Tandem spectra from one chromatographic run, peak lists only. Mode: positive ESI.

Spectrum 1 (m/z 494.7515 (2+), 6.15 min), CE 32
(70.065;580)
(72.081;403)
(84.044;556)
(84.081;537)
(86.096;501)
(88.039;147)
(101.071;202)
(102.055;194)
(110.071;903)
(112.087;131)
(120.081;962)
(129.067;114)
(129.102;746)
(130.049;126)
(136.076;254)
(156.102;198)
(201.123;1000)
(229.117;371)
(532.275;183)
(582.312;148)
(661.313;178)
(760.390;352)

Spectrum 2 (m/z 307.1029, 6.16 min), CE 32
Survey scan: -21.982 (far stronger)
(70.065;16)
(74.022;15)
(110.072;18)
(116.992;18)
(142.122;14)
(149.068;35)
(158.019;64)
(160.035;52)
(216.049;343)
(216.796;19)
(307.103;1000)

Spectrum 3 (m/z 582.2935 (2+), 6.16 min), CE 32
(84.044;154)
(84.081;151)
(86.096;1000)
(101.071;121)
(105.066;65)
(110.071;210)
(129.102;175)
(130.050;184)
(136.076;107)
(142.123;112)
(147.076;243)
(157.097;89)
(185.092;58)
(187.144;331)
(197.129;191)
(215.139;177)
(216.098;64)
(310.213;60)
(667.993;542)
(705.689;81)
(952.965;54)
(1001.493;52)

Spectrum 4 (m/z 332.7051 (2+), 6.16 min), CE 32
(70.065;127)
(110.072;294)
(112.087;94)
(156.078;66)
(156.594;129)
(158.093;46)
(159.081;43)
(159.117;53)
(175.118;225)
(218.866;44)
(301.087;63)
(302.790;51)
(305.692;73)
(312.179;146)
(313.176;38)
(314.694;168)
(315.197;178)
(319.096;107)
(323.193;114)
(323.699;469)
(324.202;150)
(332.704;1000)

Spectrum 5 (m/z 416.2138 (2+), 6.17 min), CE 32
(70.065;32)
(72.081;338)
(84.080;24)
(88.039;37)
(110.071;25)
(127.086;87)
(142.086;104)
(169.098;74)
(175.118;33)
(187.108;1000)
(188.111;50)
(215.103;243)
(239.151;51)
(256.174;23)
(274.188;120)
(287.134;81)
(309.167;29)
(403.230;349)
(404.233;62)
(518.258;152)
(617.325;218)
(618.324;55)

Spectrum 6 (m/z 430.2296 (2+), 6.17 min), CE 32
(70.065;188)
(72.081;212)
(84.081;126)
(102.055;78)
(110.071;513)
(112.087;69)
(129.102;164)
(136.076;113)
(156.103;139)
(176.082;105)
(191.325;63)
(201.124;1000)
(221.104;267)
(226.154;64)
(229.117;180)
(249.098;290)
(287.130;66)
(368.934;63)
(403.227;135)
(423.557;82)
(532.272;97)
(631.337;415)

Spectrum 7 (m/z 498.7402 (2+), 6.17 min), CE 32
(70.065;205)
(84.045;151)
(84.081;141)
(86.096;159)
(101.071;59)
(110.072;184)
(120.081;35)
(129.102;143)
(130.050;30)
(136.076;83)
(156.078;32)
(195.078;33)
(254.124;37)
(354.199;74)
(367.210;58)
(455.225;51)
(480.287;55)
(489.740;39)
(490.231;46)
(490.735;42)
(498.740;1000)
(643.278;80)

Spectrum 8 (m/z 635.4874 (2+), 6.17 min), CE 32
(101.071;291)
(102.055;154)
(105.066;190)
(110.071;886)
(129.069;144)
(129.102;1000)
(130.048;121)
(136.076;636)
(147.076;175)
(165.055;323)
(182.081;468)
(185.165;567)
(195.081;116)
(203.102;142)
(213.160;195)
(216.097;276)
(231.096;122)
(269.113;140)
(740.853;150)
(741.111;371)
(741.364;200)
(741.615;116)

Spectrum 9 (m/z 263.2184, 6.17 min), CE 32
(70.065;97)
(116.071;1000)
(120.081;935)

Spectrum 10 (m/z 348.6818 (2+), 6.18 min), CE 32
(70.066;230)
(84.080;213)
(85.028;1000)
(86.096;169)
(109.101;325)
(110.071;321)
(120.080;758)
(136.062;600)
(145.050;310)
(161.974;141)
(231.114;369)
(235.120;258)

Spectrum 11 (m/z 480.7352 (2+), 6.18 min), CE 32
(70.065;207)
(72.081;387)
(84.044;182)
(84.081;1000)
(86.096;100)
(110.072;406)
(120.081;317)
(129.102;365)
(130.086;114)
(187.108;690)
(215.102;193)
(268.128;117)
(315.194;100)
(339.166;154)
(409.166;153)
(441.573;176)
(473.911;346)
(474.246;208)
(532.275;156)
(544.264;146)
(647.296;120)
(746.351;101)

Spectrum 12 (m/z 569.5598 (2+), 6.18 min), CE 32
(84.045;798)
(84.081;380)
(86.097;677)
(101.071;272)
(110.071;1000)
(120.081;340)
(129.102;654)
(132.102;252)
(136.075;139)
(197.131;140)
(201.124;676)
(229.118;137)
(243.134;147)
(307.103;313)
(476.305;136)
(635.682;128)
(636.017;95)
(672.698;175)
(673.029;165)
(678.694;99)
(715.373;101)
(715.708;106)

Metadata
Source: Homo sapiens
Acquired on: Thermo Q Exactive HF-X Orbitrap
Preparation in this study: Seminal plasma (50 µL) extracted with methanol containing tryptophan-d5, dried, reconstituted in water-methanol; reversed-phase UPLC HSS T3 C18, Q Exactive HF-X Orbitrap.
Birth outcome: Live birth
Clinical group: low semen quality
Material: seminal plasma
Run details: chromatography: Reversed phase; Acquity UPLC HSS T3 C18 (100 x 2.1mm, 1.8um); seminal quality: LSQ
Data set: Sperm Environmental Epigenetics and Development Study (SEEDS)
